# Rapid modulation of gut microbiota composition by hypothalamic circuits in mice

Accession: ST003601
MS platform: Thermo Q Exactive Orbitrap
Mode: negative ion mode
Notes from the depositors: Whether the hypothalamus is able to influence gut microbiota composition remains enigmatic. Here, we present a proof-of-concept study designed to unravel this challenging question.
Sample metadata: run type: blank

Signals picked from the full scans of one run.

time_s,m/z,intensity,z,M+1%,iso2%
533,224.9005,4.0e4,-,-,-
537,162.8469,2.4e5,-,-,-
537,215.8772,1.3e5,-,-,-
537,232.8540,9.0e4,-,-,-
540,180.9006,2.2e5,-,-,-
540,193.8547,9.0e4,-,-,-
540,218.8756,7.4e4,-,-,-
540,134.9516,5.2e4,-,-,-
540,134.0372,4.8e4,-,-,-
540,191.0106,4.3e4,-,-,-
543,129.0005,9.7e4,-,-,-
543,183.0053,7.6e4,-,-,-
546,442.8668,2.2e5,1,21,41
546,289.9082,2.0e5,-,-,-
546,144.9787,1.6e5,-,-,-
546,124.9852,1.4e5,-,-,-
546,346.8790,1.4e5,-,-,-
546,302.8981,1.3e5,-,-,-
546,270.8981,9.7e4,-,-,-
546,298.8306,7.6e4,-,-,-
546,175.9821,5.0e4,-,-,-
546,368.8835,4.8e4,-,-,-
550,268.9012,1.9e5,-,-,-
550,235.9417,5.8e4,-,-,-
550,125.0005,5.4e4,-,-,-
550,98.9729,5.2e4,-,-,-
550,348.8758,4.9e4,-,-,-
550,290.8832,3.8e4,-,-,-
550,185.9481,3.5e4,-,-,-
553,289.9591,1.9e5,-,-,-
553,279.9299,1.5e5,-,-,-
553,290.9055,1.3e5,-,-,-
553,264.8506,9.3e4,-,-,-
553,212.0167,8.0e4,-,-,-
553,76.9691,4.6e4,-,-,-
556,242.0519,1.6e5,-,-,-
556,182.9980,1.5e5,-,-,-
556,276.9219,1.4e5,-,-,-
556,150.8877,1.2e5,-,-,-
556,248.9583,9.0e4,-,-,-
556,197.8904,7.1e4,-,-,-
556,407.8964,4.4e4,-,-,-
556,290.9128,4.1e4,-,-,-
556,150.9926,3.5e4,-,-,-
559,255.8221,8.3e4,-,-,-
559,125.8739,6.7e4,-,-,-
559,98.0257,5.2e4,-,-,-
559,130.9937,3.5e4,-,-,-
559,135.0318,2.6e4,-,-,-
563,208.9434,1.2e5,-,-,-
563,265.8504,9.8e4,-,-,-
563,136.9371,6.7e4,-,-,-
563,174.8297,6.1e4,-,-,-
563,135.9220,5.2e4,-,-,-
563,177.9139,4.0e4,-,-,-
563,135.0212,3.3e4,-,-,-
566,159.8462,2.3e5,-,-,-
566,186.8983,1.8e5,-,-,-
566,170.8342,1.8e5,-,-,-
566,272.8824,1.8e5,1,17,37
566,243.8993,1.8e5,-,-,-
566,315.8332,1.7e5,-,-,-
566,212.8853,1.5e5,-,-,-
566,186.8649,1.4e5,-,-,-
566,163.8739,1.0e5,-,-,-
566,122.8954,1.0e5,-,-,-
566,172.8311,9.9e4,-,-,-
566,213.8802,8.8e4,-,-,-
566,317.8302,8.5e4,-,-,-
566,273.8905,5.6e4,-,-,-
566,384.8971,5.1e4,-,-,-
566,209.9395,4.9e4,-,-,-
566,278.9189,4.6e4,-,-,-
566,219.9679,4.1e4,-,-,-
566,234.9286,3.9e4,-,-,-
566,240.8555,3.4e4,-,-,-
569,146.9398,2.3e5,-,-,-
569,241.8991,1.8e5,-,-,-
569,240.9110,1.4e5,-,-,-
569,168.8373,1.3e5,-,-,-
569,382.8999,1.0e5,-,-,-
569,218.8762,7.8e4,-,-,-
569,245.8946,7.0e4,-,-,-
569,188.8956,5.5e4,-,-,-
569,157.8845,5.2e4,-,-,-
569,170.8849,3.9e4,-,-,-
572,312.8987,1.5e5,-,-,-
572,508.8124,8.6e4,-,-,-
572,420.8457,7.8e4,-,-,-
572,410.8268,5.6e4,-,-,-
572,118.0172,5.1e4,-,-,-
572,195.9063,4.5e4,-,-,-
572,155.9481,4.4e4,-,-,-
572,166.9090,4.4e4,-,-,-
575,129.9375,7.0e4,-,-,-
575,116.9085,6.8e4,-,-,-
575,183.0005,6.4e4,-,-,-
575,124.9852,4.4e4,-,-,-
579,122.0869,2.3e5,-,-,-
579,210.9697,1.8e5,-,-,-
579,430.8357,8.9e4,-,-,-
579,171.0674,7.3e4,-,-,-
579,293.8907,6.9e4,-,-,-
579,315.9356,5.1e4,-,-,-
579,262.9530,3.9e4,-,-,-
579,136.0528,3.7e4,-,-,-
582,220.9680,9.6e4,-,-,-
582,112.9910,7.1e4,-,-,-
582,412.8243,3.5e4,-,-,-
585,233.9245,2.4e5,-,-,-
585,356.9079,1.6e5,1,24,-
585,143.8663,1.3e5,-,-,-
585,91.0148,9.8e4,-,-,-
585,61.9751,3.5e4,-,-,-
588,170.8344,2.1e5,-,-,-
588,234.9218,1.8e5,-,-,-
588,339.8387,1.7e5,-,-,-
588,448.8461,1.3e5,1,31,-
588,313.8860,1.2e5,-,-,-
588,182.9223,9.6e4,-,-,-
588,374.9183,9.0e4,-,-,-
588,378.8897,7.4e4,-,-,-
588,82.9465,7.4e4,-,-,-
588,188.9339,5.6e4,-,-,-
588,509.8121,4.6e4,-,-,-
588,127.9406,3.4e4,-,-,-
588,150.9718,2.8e4,-,-,-
591,182.9828,1.6e5,-,-,-
591,122.9769,1.0e5,-,-,-
591,228.9828,7.5e4,-,-,-
591,76.9695,4.7e4,-,-,-
591,257.9739,3.7e4,-,-,-
591,187.9360,3.2e4,-,-,-
591,301.9118,2.8e4,-,-,-
591,238.9575,2.5e4,-,-,-
595,208.9741,8.8e4,-,-,-
595,298.9377,7.5e4,-,-,-
595,224.9206,3.8e4,-,-,-
595,281.9140,3.4e4,-,-,-
595,62.0017,3.0e4,-,-,-
598,188.9429,1.1e5,-,-,-
598,159.0675,5.5e4,-,-,-
598,142.9451,4.7e4,-,-,-
598,161.9689,3.9e4,-,-,-
598,145.9963,2.0e4,-,-,-
601,408.8813,1.2e5,1,33,-
601,180.9245,1.0e5,-,-,-
601,235.9635,5.4e4,-,-,-
601,139.0049,4.7e4,-,-,-
601,362.8754,4.1e4,-,-,-
601,266.9394,3.8e4,-,-,-
601,498.8226,3.8e4,-,-,-
601,196.9030,3.6e4,-,-,-
601,318.9572,3.6e4,-,-,-
601,183.0556,2.9e4,-,-,-
601,290.8933,2.4e4,-,-,-
604,300.9118,1.5e5,-,-,-
604,295.9205,1.4e5,-,-,-
604,112.9909,8.6e4,-,-,-
604,238.9498,7.4e4,-,-,-
604,280.9270,6.8e4,-,-,-
604,256.0858,5.3e4,-,-,-
604,84.9437,4.8e4,-,-,-
604,62.0012,3.9e4,-,-,-
604,94.0054,3.8e4,-,-,-
604,239.9464,3.7e4,-,-,-
604,142.9914,2.9e4,-,-,-
604,157.0517,2.1e4,-,-,-
608,117.0206,1.1e5,-,-,-
608,141.9869,1.1e5,-,-,-
608,132.9556,1.0e5,-,-,-
608,61.9903,9.2e4,-,-,-
608,288.9472,6.3e4,-,-,-
608,76.9697,5.2e4,-,-,-
608,388.8763,3.3e4,-,-,-
608,172.9424,3.0e4,-,-,-
608,250.9425,2.8e4,-,-,-
611,249.9423,2.4e5,-,-,-
611,228.9990,2.1e5,-,-,-
611,267.9526,1.9e5,-,-,-
611,186.9348,1.7e5,-,-,-
611,90.9942,1.0e5,-,-,-
611,157.9323,8.9e4,-,-,-
611,360.8795,6.8e4,-,-,-
611,94.9813,5.8e4,-,-,-
611,175.9429,5.7e4,-,-,-
611,310.9316,2.8e4,-,-,-
611,222.9244,2.3e4,-,-,-
614,300.9015,1.8e5,-,-,-
614,91.0150,1.1e5,-,-,-
614,297.9404,9.0e4,-,-,-
614,131.0362,7.9e4,-,-,-
614,185.9484,6.1e4,-,-,-
614,290.8831,3.2e4,-,-,-
614,61.9755,2.8e4,-,-,-
617,90.9910,7.9e4,-,-,-
624,164.9486,7.9e4,-,-,-
624,287.9505,7.4e4,-,-,-
624,91.0211,6.1e4,-,-,-
624,394.8638,4.0e4,-,-,-
627,140.9818,2.0e5,-,-,-
627,302.9248,9.6e4,-,-,-
627,91.0168,7.5e4,-,-,-
627,373.8982,7.0e4,-,-,-
627,370.9127,5.0e4,-,-,-
630,192.9297,1.3e5,-,-,-
630,469.8854,7.6e4,-,-,-
630,118.9321,6.1e4,-,-,-
633,144.9246,2.4e5,-,-,-
633,162.9412,5.0e4,-,-,-
633,145.9428,3.3e4,-,-,-
640,84.9912,1.8e5,-,-,-
640,364.9286,1.3e5,-,-,-
640,180.9008,4.2e4,-,-,-
640,125.9301,3.5e4,-,-,-
640,195.9064,2.7e4,-,-,-
640,135.0772,2.6e4,-,-,-
643,235.9268,9.1e4,-,-,-
643,90.9880,7.9e4,-,-,-
643,335.8913,7.3e4,-,-,-
643,392.9083,6.8e4,-,-,-
643,142.9974,4.2e4,-,-,-
643,352.9433,4.1e4,-,-,-
643,385.8736,3.7e4,-,-,-
643,260.9160,3.6e4,-,-,-
643,446.8767,3.5e4,-,-,-
643,126.0321,3.5e4,-,-,-
646,240.9456,1.2e5,-,-,-
646,299.9192,8.2e4,-,-,-
646,112.9911,7.9e4,-,-,-
646,354.9386,6.8e4,-,-,-
646,159.8879,4.1e4,-,-,-
646,166.9090,3.8e4,-,-,-
646,248.9743,2.9e4,-,-,-
650,146.9246,6.3e4,-,-,-
650,368.9000,5.2e4,-,-,-
650,436.8875,4.6e4,-,-,-
650,154.9973,4.0e4,-,-,-
650,332.9563,2.4e4,-,-,-
650,61.9753,2.2e4,-,-,-
653,196.9477,1.3e5,-,-,-
653,90.9876,7.4e4,-,-,-
653,262.9896,5.6e4,-,-,-
653,145.9248,3.5e4,-,-,-
656,264.9342,1.8e5,-,-,-
656,91.0184,1.1e5,-,-,-
656,145.9510,7.2e4,-,-,-
656,392.8945,4.8e4,-,-,-
656,115.9220,4.3e4,-,-,-
656,157.9718,4.0e4,-,-,-
656,238.9787,3.7e4,-,-,-
663,308.9328,1.0e5,-,-,-
663,376.9205,7.7e4,-,-,-
663,161.9689,6.4e4,-,-,-
663,146.9607,4.5e4,-,-,-
663,130.9937,3.5e4,-,-,-
663,257.9188,3.4e4,-,-,-
666,125.0006,6.0e4,-,-,-
666,103.0048,5.0e4,-,-,-
669,229.9377,1.1e5,-,-,-
669,176.8442,4.2e4,-,-,-
669,138.0322,4.0e4,-,-,-
669,127.9406,2.7e4,-,-,-
669,156.0063,2.4e4,-,-,-
672,84.9913,1.7e5,-,-,-
672,228.9991,1.6e5,-,-,-
672,395.0113,1.2e5,-,-,-
672,229.0054,7.3e4,-,-,-
672,462.9978,4.4e4,-,-,-
672,280.9271,3.3e4,-,-,-
675,178.8443,2.6e4,-,-,-
682,90.9802,2.3e5,-,-,-
682,394.8906,9.0e4,-,-,-
682,400.9091,4.8e4,-,-,-
682,146.9245,4.7e4,-,-,-
682,512.8946,3.6e4,-,-,-
682,165.0315,2.4e4,-,-,-
685,171.9874,3.8e4,-,-,-
685,328.9036,3.0e4,-,-,-
688,112.9828,1.1e5,-,-,-
688,181.9774,4.5e4,-,-,-
692,134.0503,1.9e5,-,-,-
692,259.0188,1.0e5,-,-,-
692,91.0214,6.9e4,-,-,-
692,127.0527,4.6e4,-,-,-
692,134.0372,4.5e4,-,-,-
692,394.9944,4.4e4,-,-,-
692,126.0321,2.8e4,-,-,-
695,174.0424,1.5e5,-,-,-
695,445.9914,1.1e5,-,-,-
695,513.9781,9.6e4,-,-,-
695,232.0008,5.4e4,-,-,-
695,327.0071,4.8e4,-,-,-
695,246.9879,2.8e4,-,-,-
698,235.9264,1.1e5,-,-,-
698,143.9824,3.8e4,-,-,-
701,68.0142,3.2e4,-,-,-
701,154.9974,3.1e4,-,-,-
705,265.9505,1.3e5,-,-,-
705,114.9911,9.3e4,-,-,-
705,444.9075,4.8e4,-,-,-
708,333.9381,1.5e5,-,-,-
708,91.0149,1.1e5,-,-,-
708,306.9192,6.7e4,-,-,-
708,155.0475,2.9e4,-,-,-
711,520.9092,1.9e5,-,-,-
711,182.9976,1.0e5,-,-,-
711,588.8974,8.6e4,-,-,-
711,374.9068,5.3e4,-,-,-
711,537.8992,4.3e4,-,-,-
711,263.9548,2.3e4,-,-,-
714,112.9910,1.2e5,-,-,-
714,401.9257,1.0e5,-,-,-
714,469.9121,8.4e4,-,-,-
714,136.0527,3.3e4,-,-,-
718,91.0294,6.0e4,-,-,-
721,170.0536,1.2e5,-,-,-
721,90.9845,6.4e4,-,-,-
721,146.9730,6.1e4,-,-,-
721,84.9437,3.2e4,-,-,-
721,115.0161,2.7e4,-,-,-
724,379.9921,2.2e5,-,-,-
724,447.9796,1.2e5,-,-,-
724,515.9664,9.6e4,-,-,-
724,178.8435,2.7e4,-,-,-
727,126.9063,1.3e5,-,-,-
734,362.9849,1.8e5,-,-,-
734,148.9712,1.4e5,-,-,-
734,430.9722,9.5e4,-,-,-
734,136.0385,9.5e4,-,-,-
734,143.9824,2.5e4,-,-,-
737,112.9911,9.5e4,-,-,-
737,222.0186,8.4e4,-,-,-
737,341.0344,5.2e4,-,-,-
737,566.9472,4.1e4,-,-,-
737,372.9410,3.6e4,-,-,-
737,164.0477,2.8e4,-,-,-
737,224.9997,2.8e4,-,-,-
737,447.9621,1.9e4,-,-,-
740,146.9733,6.9e4,-,-,-
740,273.0149,3.8e4,-,-,-
740,120.0579,3.7e4,-,-,-
740,370.8687,3.7e4,-,-,-
740,175.0032,3.3e4,-,-,-
740,126.0321,2.8e4,-,-,-
743,98.9729,5.9e4,-,-,-
743,666.1635,2.1e4,-,-,-
747,332.9221,5.2e4,-,-,-
750,91.0123,1.2e5,-,-,-
750,238.9320,1.0e5,-,-,-
750,157.9718,4.2e4,-,-,-
750,396.8917,3.4e4,-,-,-
750,236.9654,3.3e4,-,-,-
750,350.9284,3.1e4,-,-,-
753,244.0001,5.3e4,-,-,-
753,263.9545,4.1e4,-,-,-
753,242.0291,2.9e4,-,-,-
753,292.9864,2.7e4,-,-,-
753,166.9090,2.0e4,-,-,-
756,161.9688,7.3e4,-,-,-
756,376.9204,6.1e4,-,-,-
756,181.9773,3.9e4,-,-,-
756,110.0261,2.8e4,-,-,-
756,185.8964,2.7e4,-,-,-
756,132.9540,2.5e4,-,-,-
759,282.9404,2.8e4,-,-,-
759,187.9425,2.5e4,-,-,-
763,91.0139,1.0e5,-,-,-
763,91.0323,3.3e4,-,-,-
763,287.9502,3.2e4,-,-,-
766,239.9458,2.7e4,-,-,-
766,135.0772,2.6e4,-,-,-
769,286.9118,1.6e5,-,-,-
769,116.9084,3.1e4,-,-,-
772,325.9068,2.3e4,-,-,-
775,61.9864,6.1e4,-,-,-
775,240.9288,4.1e4,-,-,-
775,340.8702,3.3e4,-,-,-
775,364.8898,2.8e4,-,-,-
782,82.9466,4.9e4,-,-,-
782,255.9218,4.2e4,-,-,-
782,187.9350,3.0e4,-,-,-
785,90.0283,4.2e4,-,-,-
785,234.9218,4.1e4,-,-,-
785,62.0014,1.8e4,-,-,-
788,196.9476,5.3e4,-,-,-
788,354.9384,4.7e4,-,-,-
791,91.0108,1.9e5,-,-,-
791,273.8905,2.1e4,-,-,-
795,92.0107,8.5e4,-,-,-
795,343.8940,6.7e4,-,-,-
795,68.0142,3.7e4,-,-,-
795,287.9113,3.2e4,-,-,-
798,315.9275,8.8e4,-,-,-
798,229.0052,7.7e4,-,-,-
798,262.9894,5.3e4,-,-,-
798,126.0210,3.6e4,-,-,-
798,168.9821,3.1e4,-,-,-
798,222.9842,3.0e4,-,-,-
801,394.8909,1.1e5,-,-,-
